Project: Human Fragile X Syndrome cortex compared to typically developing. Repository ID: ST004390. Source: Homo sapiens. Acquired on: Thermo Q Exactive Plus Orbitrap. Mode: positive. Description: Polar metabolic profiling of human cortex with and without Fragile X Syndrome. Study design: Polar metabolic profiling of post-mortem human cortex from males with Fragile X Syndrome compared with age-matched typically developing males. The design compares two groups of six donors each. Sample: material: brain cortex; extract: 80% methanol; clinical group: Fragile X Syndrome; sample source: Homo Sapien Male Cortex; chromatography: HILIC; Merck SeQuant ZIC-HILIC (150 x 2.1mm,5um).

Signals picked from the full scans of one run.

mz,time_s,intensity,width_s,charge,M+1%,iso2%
315.142,520,1.9e5,23,-,-,-
384.114,521,5.9e5,24,1,19,-
712.006,521,4.3e5,10,-,-,-
70.037,521,2.1e5,14,-,-,-
346.046,522,4.3e5,21,-,-,-
86.058,522,2.9e5,4,-,-,-
712.148,522,2.2e5,13,-,-,-
166.086,522,1.8e5,148,-,-,-
331.076,522,1.7e5,16,-,-,-
629.135,522,1.6e5,25,-,-,-
151.096,522,1.6e5,14,-,-,-
80.050,524,6.3e5,20,-,-,-
491.156,524,2.6e5,16,-,-,-
162.022,524,2.2e5,23,-,-,-
311.090,524,1.8e5,14,-,-,-
513.138,524,1.7e5,20,-,-,-
184.094,524,1.5e5,20,-,-,-
205.118,524,1.3e5,11,-,-,-
148.053,525,6.1e5,14,-,-,-
250.093,525,5.2e5,13,-,-,-
712.077,525,5.1e5,21,-,-,-
105.068,525,3.6e5,20,-,-,-
184.058,525,3.0e5,20,-,-,-
523.146,525,2.6e5,23,-,-,-
298.096,525,2.1e5,18,-,-,-
128.071,525,2.1e5,45,-,-,-
395.160,525,1.7e5,20,-,-,-
144.982,525,1.2e5,11,-,-,-
615.174,525,1.1e5,13,-,-,-
291.064,525,1.0e5,13,-,-,-
184.061,527,6.5e5,23,-,-,-
252.108,527,3.5e5,24,-,-,-
79.042,527,3.5e5,24,-,-,-
261.108,527,2.5e5,20,-,-,-
423.074,527,1.7e5,14,-,-,-
104.081,527,1.7e5,14,-,-,-
98.097,527,1.3e5,18,-,-,-
766.620,528,4.3e5,11,-,-,-
222.029,528,3.3e5,13,-,-,-
184.101,528,3.0e5,8,-,-,-
184.049,528,2.7e5,17,-,-,-
86.049,528,1.5e5,16,-,-,-
173.021,529,3.5e5,31,-,-,-
166.063,529,2.5e5,24,-,-,-
242.059,529,1.7e5,18,-,-,-
320.037,531,2.9e5,20,-,-,-
148.047,531,2.5e5,18,-,-,-
263.049,531,2.0e5,28,-,-,-
140.011,531,1.2e5,13,-,-,-
129.055,531,1.1e5,16,-,-,-
118.089,531,1.1e5,10,-,-,-
424.195,532,6.2e5,14,-,-,-
664.605,532,4.9e5,8,-,-,-
766.543,532,4.0e5,14,-,-,-
766.851,532,3.9e5,18,-,-,-
98.024,532,3.0e5,20,-,-,-
421.110,532,2.5e5,18,-,-,-
204.226,532,1.4e5,44,-,-,-
91.029,532,1.4e5,7,-,-,-
830.755,532,1.4e5,20,-,-,-
177.052,532,1.3e5,14,-,-,-
254.019,534,3.8e5,14,-,-,-
427.105,534,3.7e5,10,-,-,-
453.100,534,2.6e5,17,-,-,-
306.129,534,1.8e5,23,-,-,-
381.103,534,1.1e5,17,-,-,-
85.029,535,5.4e5,25,-,-,-
560.078,535,4.1e5,24,-,-,-
195.003,535,4.0e5,24,-,-,-
156.069,535,3.3e5,11,-,-,-
148.050,535,3.1e5,13,-,-,-
184.054,535,2.1e5,23,-,-,-
664.807,535,1.9e5,26,-,-,-
168.044,535,1.7e5,14,-,-,-
195.062,535,1.1e5,21,-,-,-
70.029,536,5.2e5,17,-,-,-
184.046,536,3.5e5,14,-,-,-
76.040,536,3.2e5,21,-,-,-
336.140,536,1.8e5,20,-,-,-
264.047,536,1.8e5,21,-,-,-
189.098,536,1.7e5,18,-,-,-
425.198,536,1.4e5,8,-,-,-
340.027,538,2.1e5,14,-,-,-
211.056,538,1.6e5,27,-,-,-
335.063,538,1.5e5,18,-,-,-
150.027,538,1.5e5,41,-,-,-
243.109,538,1.3e5,23,-,-,-
226.037,538,1.3e5,27,-,-,-
101.060,538,1.2e5,160,-,-,-
149.057,539,6.5e5,21,-,-,-
285.119,539,3.4e5,18,-,-,-
136.049,539,2.6e5,13,-,-,-
179.129,539,2.2e5,18,-,-,-
302.134,539,1.9e5,23,-,-,-
388.342,539,1.8e5,169,-,-,-
345.077,539,1.8e5,20,-,-,-
110.068,539,1.7e5,16,-,-,-
201.087,539,1.6e5,18,-,-,-
678.105,539,1.4e5,16,-,-,-
214.011,539,1.3e5,13,-,-,-
135.042,539,1.0e5,7,-,-,-
766.466,539,8.6e4,11,-,-,-
162.076,541,5.6e5,18,-,-,-
276.166,541,4.3e5,33,-,-,-
664.404,541,2.4e5,7,-,-,-
766.928,541,2.3e5,50,-,-,-
115.087,541,2.3e5,14,-,-,-
114.055,541,1.7e5,20,-,-,-
239.149,541,1.5e5,79,-,-,-
225.106,541,1.4e5,17,-,-,-
317.082,541,1.3e5,16,-,-,-
449.115,541,1.2e5,8,-,-,-
185.111,542,5.3e5,11,-,-,-
242.126,542,5.3e5,16,-,-,-
830.506,542,4.2e5,11,-,-,-
111.069,542,3.5e5,9,-,-,-
114.111,542,1.7e5,190,-,-,-
305.182,542,1.6e5,30,-,-,-
358.121,542,1.2e5,9,-,-,-
117.038,542,1.2e5,24,-,-,-
220.019,542,1.2e5,9,-,-,-
170.042,542,1.0e5,20,-,-,-
113.071,544,5.5e5,17,-,-,-
219.097,544,4.6e5,20,-,-,-
249.054,544,4.4e5,21,-,-,-
452.217,544,3.1e5,20,-,-,-
130.061,544,2.6e5,17,-,-,-
112.087,544,2.0e5,20,-,-,-
706.511,544,1.9e5,19,-,-,-
198.085,544,1.5e5,20,-,-,-
98.097,544,1.2e5,101,-,-,-
420.162,544,1.0e5,24,-,-,-
711.935,545,4.5e5,23,-,-,-
156.071,545,4.0e5,17,-,-,-
144.066,545,2.8e5,21,-,-,-
111.056,545,2.1e5,23,-,-,-
280.103,545,1.6e5,24,-,-,-
830.423,545,1.6e5,22,-,-,-
712.079,546,4.6e5,6,-,-,-
712.006,546,4.6e5,10,-,-,-
766.699,546,3.2e5,9,-,-,-
249.108,546,3.1e5,26,-,-,-
263.111,546,1.8e5,14,-,-,-
81.045,546,1.7e5,23,-,-,-
429.040,546,1.5e5,17,-,-,-
830.337,546,1.2e5,19,-,-,-
378.071,546,1.1e5,11,-,-,-
618.073,548,3.7e5,42,-,-,-
664.673,548,3.0e5,16,-,-,-
248.160,548,3.0e5,30,-,-,-
188.055,548,2.8e5,14,-,-,-
766.775,548,2.7e5,33,-,-,-
617.822,548,2.7e5,33,2,89,-
219.134,548,1.6e5,20,-,-,-
450.018,548,1.3e5,13,-,-,-
282.118,548,8.8e4,14,-,-,-
373.321,548,8.6e4,58,-,-,-
302.063,548,8.5e4,9,-,-,-
264.039,548,8.1e4,10,-,-,-
271.104,549,4.5e5,24,-,-,-
112.051,549,4.3e5,19,-,-,-
284.053,549,3.0e5,17,-,-,-
664.739,549,2.3e5,16,-,-,-
511.096,549,1.8e5,17,-,-,-
705.938,549,1.7e5,17,-,-,-
310.113,551,3.2e5,17,-,-,-
608.088,551,2.5e5,22,-,-,-
706.368,551,1.6e5,32,-,-,-
256.094,551,1.3e5,30,-,-,-
97.992,551,1.0e5,28,-,-,-
830.840,551,8.9e4,10,-,-,-
249.063,552,1.8e5,22,-,-,-
202.107,552,1.5e5,27,-,-,-
233.126,552,1.4e5,19,-,-,-
241.154,552,9.6e4,63,-,-,-
197.041,552,9.1e4,13,-,-,-
96.045,552,8.4e4,52,-,-,-
275.052,554,6.1e5,16,-,-,-
324.059,554,1.9e5,22,-,-,-
292.102,554,1.7e5,20,-,-,-
767.083,554,1.6e5,14,-,-,-
178.009,554,1.4e5,13,-,-,-
617.697,554,1.4e5,48,-,-,-
300.084,554,1.4e5,21,-,-,-
615.154,554,9.1e4,10,-,-,-
168.066,554,8.8e4,9,-,-,-
298.101,555,3.2e5,14,-,-,-
205.082,555,3.1e5,19,-,-,-
275.135,555,2.7e5,17,-,-,-
198.076,555,2.7e5,16,-,-,-
263.053,555,2.4e5,26,-,-,-
297.034,555,1.8e5,13,-,-,-
100.022,555,1.4e5,22,-,-,-
270.100,555,1.4e5,19,-,-,-
97.029,555,1.3e5,46,-,-,-
184.181,555,1.3e5,55,-,-,-
325.042,555,1.1e5,12,-,-,-
630.071,555,8.8e4,7,-,-,-
113.000,555,8.6e4,10,-,-,-
190.082,555,8.3e4,13,-,-,-
